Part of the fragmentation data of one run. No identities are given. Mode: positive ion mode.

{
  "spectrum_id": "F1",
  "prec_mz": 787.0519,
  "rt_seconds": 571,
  "peakList": {"117.090": 2.4, "157.123": 2.1, "175.136": 2.9, "186.125": 2.3, "389.258": 2.3, "447.301": 2.1, "505.345": 2.8, "563.379": 3.0, "785.535": 2.5, "787.052": 100.0}
}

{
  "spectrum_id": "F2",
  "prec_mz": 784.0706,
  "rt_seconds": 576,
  "peakList": {"117.092": 97.3, "175.136": 54.7, "244.170": 50.8, "389.259": 78.7, "447.297": 77.7, "505.344": 100.0, "563.386": 95.2, "621.425": 88.4, "679.474": 68.5, "725.502": 65.1}
}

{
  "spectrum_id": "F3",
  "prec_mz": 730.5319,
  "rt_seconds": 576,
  "peakList": {"99.080": 9.6, "108.086": 9.8, "115.076": 12.0, "117.095": 11.6, "175.135": 13.0, "704.481": 11.3, "727.481": 100.0, "727.979": 86.3, "728.487": 44.8, "728.984": 21.0}
}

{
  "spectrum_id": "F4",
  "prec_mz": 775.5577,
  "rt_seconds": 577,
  "peakList": {"115.076": 57.3, "117.092": 70.7, "175.135": 62.1, "389.257": 94.2, "447.300": 96.4, "505.341": 74.6, "563.383": 100.0, "621.427": 78.8, "679.469": 62.5, "737.513": 48.8}
}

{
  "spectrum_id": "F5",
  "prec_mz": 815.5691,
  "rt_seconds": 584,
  "peakList": {"117.092": 2.4, "175.137": 1.6, "186.129": 1.8, "331.211": 1.6, "389.255": 1.2, "447.301": 2.0, "505.343": 2.2, "563.384": 1.3, "621.431": 2.3, "815.568": 100.0}
}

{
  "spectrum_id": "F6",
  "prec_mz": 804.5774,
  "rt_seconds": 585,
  "peakList": {"117.092": 100.0, "157.105": 43.4, "175.136": 59.4, "389.256": 63.6, "447.298": 88.2, "505.343": 59.2, "563.386": 61.6, "621.428": 52.0, "679.467": 53.7, "737.511": 44.6}
}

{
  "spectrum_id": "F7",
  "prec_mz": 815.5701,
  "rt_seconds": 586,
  "peakList": {"117.091": 1.3, "175.137": 1.9, "389.254": 1.9, "447.294": 2.3, "505.341": 1.7, "563.381": 1.5, "679.466": 1.5, "737.515": 1.2, "795.555": 1.6, "815.570": 100.0}
}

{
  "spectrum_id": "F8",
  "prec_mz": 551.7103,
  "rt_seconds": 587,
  "peakList": {"174.078": 8.9, "203.095": 8.9, "204.095": 5.4, "249.064": 9.7, "337.108": 8.7, "551.711": 100.0}
}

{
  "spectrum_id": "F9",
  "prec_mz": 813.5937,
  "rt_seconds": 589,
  "peakList": {"115.080": 64.7, "117.092": 92.9, "337.111": 94.0, "389.253": 94.8, "447.301": 100.0, "505.345": 81.4, "563.379": 97.4, "621.425": 51.7, "679.470": 66.6, "795.559": 55.0}
}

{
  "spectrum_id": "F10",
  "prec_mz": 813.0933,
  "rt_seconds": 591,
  "peakList": {"115.078": 66.1, "186.129": 90.3, "233.175": 58.1, "337.117": 89.3, "447.299": 77.4, "505.342": 70.4, "563.379": 62.4, "621.421": 100.0, "679.473": 74.7, "737.511": 96.2}
}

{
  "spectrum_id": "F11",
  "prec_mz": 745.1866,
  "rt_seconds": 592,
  "peakList": {"99.081": 2.4, "203.098": 3.6, "233.181": 3.2, "380.246": 2.6, "438.297": 5.1, "447.304": 2.6, "467.312": 2.8, "525.353": 3.2, "612.423": 2.6, "745.186": 100.0}
}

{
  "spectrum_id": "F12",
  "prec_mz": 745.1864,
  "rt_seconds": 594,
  "peakList": {"117.089": 3.5, "389.253": 3.0, "438.289": 3.7, "447.295": 2.2, "467.311": 3.1, "496.339": 2.6, "525.350": 2.7, "664.065": 2.4, "737.525": 2.3, "745.185": 100.0}
}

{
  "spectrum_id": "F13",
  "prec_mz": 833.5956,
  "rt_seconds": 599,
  "peakList": {"117.092": 84.2, "175.136": 55.1, "389.260": 51.7, "447.297": 79.2, "505.341": 100.0, "563.385": 54.8, "621.425": 66.7, "679.464": 65.7, "737.506": 48.4, "795.552": 45.2}
}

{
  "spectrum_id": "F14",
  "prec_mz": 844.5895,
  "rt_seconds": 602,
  "peakList": {"157.105": 1.4, "175.136": 1.5, "337.110": 2.3, "389.257": 1.5, "447.300": 2.1, "505.343": 1.5, "563.382": 2.7, "621.429": 2.6, "622.423": 1.3, "844.589": 100.0}
}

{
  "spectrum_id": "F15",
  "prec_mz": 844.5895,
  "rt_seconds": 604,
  "peakList": {"117.092": 2.2, "175.133": 2.4, "337.109": 4.3, "447.299": 2.6, "564.392": 1.7, "679.470": 1.7, "738.516": 2.1, "844.590": 100.0}
}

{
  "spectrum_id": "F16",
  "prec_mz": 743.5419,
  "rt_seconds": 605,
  "peakList": {"175.137": 65.4, "232.117": 70.3, "409.272": 100.0, "447.297": 74.2, "467.315": 60.5, "496.338": 69.3, "505.337": 69.3, "525.360": 50.2, "621.434": 72.7, "679.460": 62.9}
}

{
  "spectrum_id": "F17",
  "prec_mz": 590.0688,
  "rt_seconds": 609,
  "peakList": {"174.077": 3.3, "232.117": 3.4, "365.139": 2.5, "389.256": 2.7, "505.338": 1.9, "590.071": 100.0}
}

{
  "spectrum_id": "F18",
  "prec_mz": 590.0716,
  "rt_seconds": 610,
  "peakList": {"155.081": 2.1, "174.077": 1.9, "203.095": 3.1, "204.095": 1.9, "232.119": 3.7, "261.138": 2.8, "447.293": 2.8, "505.335": 2.4, "539.281": 1.8, "590.070": 100.0}
}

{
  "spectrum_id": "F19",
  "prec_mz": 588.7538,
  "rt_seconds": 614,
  "peakList": {"174.074": 61.4, "175.072": 27.1, "203.095": 62.5, "204.093": 30.9, "232.116": 100.0, "233.112": 33.4, "261.137": 27.7, "447.296": 33.7, "558.026": 29.2, "563.382": 28.9}
}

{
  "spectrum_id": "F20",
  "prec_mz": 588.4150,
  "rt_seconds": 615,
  "peakList": {"117.095": 36.4, "155.079": 29.5, "174.073": 59.0, "175.135": 29.2, "203.096": 100.0, "232.112": 35.1, "233.110": 58.7, "261.136": 43.9, "558.018": 88.2, "586.047": 54.1}
}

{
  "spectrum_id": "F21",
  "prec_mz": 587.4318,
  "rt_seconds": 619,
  "peakList": {"117.089": 68.6, "203.090": 32.8, "232.108": 49.6, "233.171": 61.6, "558.028": 100.0}
}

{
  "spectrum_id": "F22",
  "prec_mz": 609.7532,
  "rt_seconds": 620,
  "peakList": {"342.728": 2.0, "447.291": 3.1, "487.337": 1.8, "505.338": 2.5, "554.383": 1.9, "563.386": 2.4, "609.751": 100.0}
}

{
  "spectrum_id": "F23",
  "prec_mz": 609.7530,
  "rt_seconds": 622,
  "peakList": {"87.043": 1.3, "175.133": 1.4, "249.065": 1.4, "389.256": 2.3, "409.270": 1.7, "447.294": 1.9, "496.837": 1.5, "505.342": 1.7, "563.385": 1.7, "609.752": 100.0}
}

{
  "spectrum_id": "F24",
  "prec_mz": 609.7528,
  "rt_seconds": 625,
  "peakList": {"174.073": 1.5, "175.072": 1.9, "203.095": 2.2, "233.116": 1.3, "389.255": 1.6, "438.287": 1.8, "447.300": 1.9, "505.342": 1.3, "563.384": 1.9, "609.752": 100.0}
}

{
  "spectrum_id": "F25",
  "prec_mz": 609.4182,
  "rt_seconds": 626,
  "peakList": {"155.084": 1.5, "174.073": 2.6, "232.112": 1.7, "233.112": 1.3, "261.136": 1.4, "389.258": 2.0, "496.334": 1.5, "505.344": 1.3, "563.382": 1.5, "609.417": 100.0}
}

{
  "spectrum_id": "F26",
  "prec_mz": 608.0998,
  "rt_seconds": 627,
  "peakList": {"117.093": 60.4, "155.080": 50.1, "174.073": 75.5, "203.097": 49.6, "232.115": 71.6, "261.137": 100.0, "409.271": 44.8, "438.295": 44.3, "505.341": 97.2, "563.383": 44.0}
}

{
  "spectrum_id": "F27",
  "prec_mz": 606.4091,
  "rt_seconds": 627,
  "peakList": {"117.091": 100.0, "155.077": 51.0, "174.073": 70.5, "203.095": 55.9, "261.138": 87.4, "409.271": 66.2, "438.796": 53.9, "447.298": 97.4, "505.340": 62.0, "564.385": 52.6}
}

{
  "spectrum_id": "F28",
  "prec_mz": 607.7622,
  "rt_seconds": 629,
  "peakList": {"117.091": 52.3, "155.079": 100.0, "174.074": 63.1, "203.095": 81.3, "232.116": 60.3, "249.068": 51.9, "389.252": 64.0, "467.312": 50.9, "481.240": 57.5, "505.341": 54.2}
}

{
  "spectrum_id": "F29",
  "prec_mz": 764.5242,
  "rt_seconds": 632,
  "peakList": {"203.097": 6.1, "233.114": 4.2, "261.138": 5.5, "409.273": 4.3, "438.288": 5.9, "447.295": 4.5, "467.313": 5.7, "496.336": 6.2, "525.853": 6.7, "764.532": 100.0}
}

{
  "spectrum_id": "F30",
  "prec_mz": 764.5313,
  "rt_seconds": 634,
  "peakList": {"261.138": 3.4, "380.254": 4.4, "380.752": 4.0, "467.307": 3.9, "496.337": 8.1, "496.831": 3.4, "525.355": 4.3, "737.506": 5.4, "764.529": 100.0}
}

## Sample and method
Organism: Homo sapiens
MS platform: maXis
Preparation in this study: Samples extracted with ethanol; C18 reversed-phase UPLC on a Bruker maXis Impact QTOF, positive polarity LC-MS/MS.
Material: skin swab
Method: C18 RP-UPLC maXis Impact positive mode
Clinical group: healthy late preterm infant
Repository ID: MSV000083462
